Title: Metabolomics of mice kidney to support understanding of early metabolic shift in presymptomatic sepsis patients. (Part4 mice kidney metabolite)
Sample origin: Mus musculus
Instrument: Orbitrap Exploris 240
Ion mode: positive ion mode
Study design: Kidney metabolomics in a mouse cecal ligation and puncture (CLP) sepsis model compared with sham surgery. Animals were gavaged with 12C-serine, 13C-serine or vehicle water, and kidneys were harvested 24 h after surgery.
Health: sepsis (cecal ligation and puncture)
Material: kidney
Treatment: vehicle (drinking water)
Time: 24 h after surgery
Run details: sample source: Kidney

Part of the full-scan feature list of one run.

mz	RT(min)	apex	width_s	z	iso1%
584.359	9.73	5.4e5	10	1	34
372.347	9.75	3.8e5	4	-	-
540.332	9.75	3.8e5	10	-	-
444.362	9.76	5.4e5	4	1	26
343.332	9.91	7.4e5	4	1	22
590.322	9.98	9.1e5	4	1	29
463.131	9.99	1.8e6	4	1	41
480.158	9.99	5.5e5	3	1	32
371.101	9.99	4.6e5	4	1	31
297.083	9.99	4.5e5	4	-	-
445.120	9.99	3.9e5	3	1	39
566.322	10.03	7.0e5	4	1	35
402.358	10.04	2.1e6	4	1	24
542.322	10.04	9.7e5	4	1	23
272.258	10.05	1.2e6	5	1	18
294.240	10.05	4.0e5	4	-	-
353.230	10.05	3.4e5	9	-	-
502.293	10.07	7.0e5	5	1	31
228.232	10.16	8.9e5	5	1	17
299.258	10.20	7.4e5	9	1	26
313.274	10.20	4.3e5	12	1	20
261.242	10.26	5.6e5	4	-	-
568.340	10.27	9.7e5	5	1	36
363.172	10.29	6.7e5	4	1	23
385.154	10.29	4.5e5	4	1	18
325.235	10.31	3.8e5	5	-	-
283.263	10.31	3.8e5	147	-	-
544.340	10.34	5.8e5	5	1	32
370.295	10.35	4.2e5	8	-	-
520.340	10.41	1.0e6	5	1	28
570.356	10.41	5.2e5	5	1	33
471.237	10.43	3.7e5	5	-	-
364.342	10.43	3.6e5	5	1	22
371.101	10.47	6.9e5	5	1	31
228.232	10.52	4.2e5	6	-	-
488.325	10.57	5.9e5	5	1	25
408.368	10.57	4.7e5	5	1	28
600.468	10.58	5.8e5	6	-	-
87.082	10.59	5.4e5	3	-	-
379.238	10.61	5.7e5	4	1	27
250.086	10.61	3.5e5	5	-	-
546.356	10.62	7.9e5	5	1	34
556.442	10.62	6.2e5	6	1	37
496.340	10.62	6.1e5	5	1	25
512.416	10.63	5.9e5	6	-	-
303.253	10.65	2.3e6	4	1	16
285.242	10.65	1.9e6	4	1	19
172.133	10.65	7.7e5	7	-	-
194.115	10.65	7.1e5	5	-	-
341.209	10.65	6.2e5	5	1	16
155.107	10.65	4.8e5	9	-	-
452.395	10.69	6.3e5	5	1	27
532.352	10.70	6.0e5	5	1	29
87.082	10.73	5.9e5	3	-	-
705.438	10.73	3.3e5	5	2	69
644.495	10.76	4.5e5	6	-	-
683.424	10.76	3.5e5	6	2	86
661.411	10.78	4.7e5	5	2	81
496.421	10.81	6.8e5	5	1	26
639.398	10.82	6.8e5	6	2	63
617.385	10.86	7.0e5	6	2	77
468.390	10.86	5.2e5	6	1	30
595.372	10.87	8.3e5	5	2	78
424.364	10.88	3.4e5	7	-	-
573.359	10.92	9.2e5	5	2	68
540.447	10.92	3.6e5	5	1	29
551.346	10.96	9.7e5	6	2	62
399.359	10.97	5.4e5	5	1	28
529.332	10.99	7.8e5	6	2	61
732.547	11.01	3.4e5	5	1	34
507.319	11.02	5.9e5	5	2	60
688.521	11.02	4.7e5	5	1	35
253.214	11.03	7.8e5	5	1	16
255.232	11.03	4.1e5	6	-	-
644.495	11.05	6.6e5	5	1	41
485.306	11.05	3.9e5	6	-	-
522.356	11.08	2.4e6	7	1	25
600.468	11.10	8.9e5	5	1	32
496.340	11.10	4.0e5	5	1	29
556.442	11.12	1.2e6	5	1	29
413.266	11.12	1.1e6	12	1	29
864.527	11.13	4.0e5	6	1	54
512.416	11.14	1.2e6	5	1	33
468.390	11.18	1.4e6	5	1	29
275.258	11.19	2.1e6	5	1	18
820.500	11.19	4.0e5	5	1	65
654.332	11.20	1.6e6	6	1	36
424.364	11.20	1.3e6	5	1	32
380.337	11.22	9.9e5	5	1	24
776.474	11.22	3.9e5	6	1	52
319.284	11.23	9.8e5	5	1	21
336.311	11.23	6.6e5	5	1	24
363.311	11.23	6.3e5	5	1	22
732.447	11.25	3.4e5	6	1	54
702.537	11.44	5.1e5	8	1	37
658.510	11.47	7.0e5	8	1	34
614.484	11.50	8.2e5	8	1	36
570.458	11.55	1.0e6	8	1	32
526.432	11.58	1.0e6	8	1	31
553.408	11.58	6.1e5	23	-	-
482.405	11.64	8.6e5	9	1	27
683.294	11.65	6.8e5	113	-	-
438.379	11.65	6.4e5	9	1	30
255.232	11.66	4.3e5	7	-	-
315.253	11.69	4.6e5	6	-	-
677.335	11.72	1.3e6	116	-	-
371.316	11.76	1.1e6	12	-	-
554.176	11.76	7.4e5	6	1	56
371.101	11.77	4.4e5	5	1	32
699.268	11.77	3.3e5	101	-	-
614.484	11.82	7.2e5	7	1	36
682.290	11.84	2.3e6	116	-	-
698.264	11.84	1.0e6	120	-	-
430.389	11.84	8.4e5	6	1	30
570.458	11.87	8.0e5	8	1	34
678.338	11.90	4.5e5	109	-	-
660.309	11.91	8.7e5	103	-	-
438.379	11.98	5.7e5	8	-	-
300.290	12.01	3.3e5	7	-	-
491.429	12.07	6.3e5	119	-	-
278.245	12.20	9.8e5	5	1	20
490.426	12.23	1.6e6	125	-	-
473.399	12.29	5.0e5	114	-	-
313.274	12.41	1.3e6	6	1	20
331.284	12.41	1.3e6	6	1	21
369.240	12.41	3.9e5	7	1	24
427.303	12.46	3.5e5	7	1	23
479.371	12.48	3.7e5	30	-	-
584.474	12.78	3.9e5	12	1	32
540.447	12.82	4.8e5	13	1	26
496.421	12.86	4.3e5	14	1	28
452.395	12.92	3.3e5	12	1	37
282.279	12.93	1.2e6	7	1	20
304.261	12.93	3.7e5	5	-	-
362.327	13.01	1.5e6	7	1	22
239.237	13.02	1.8e6	6	1	15
374.307	13.02	1.1e6	7	1	20
691.530	13.02	9.4e5	5	1	38
686.577	13.02	7.0e5	4	1	42
388.323	13.02	5.2e5	7	1	28
357.280	13.02	3.5e5	7	-	-
202.078	13.03	1.5e6	9	-	-
431.209	13.03	3.8e5	5	-	-
379.263	13.05	4.7e5	8	1	29
806.570	13.06	3.9e5	34	-	-
87.083	13.17	5.8e5	3	-	-
649.304	14.40	3.3e5	37	1	34
654.259	14.44	6.6e5	45	1	32
362.298	14.89	3.4e5	10	-	-
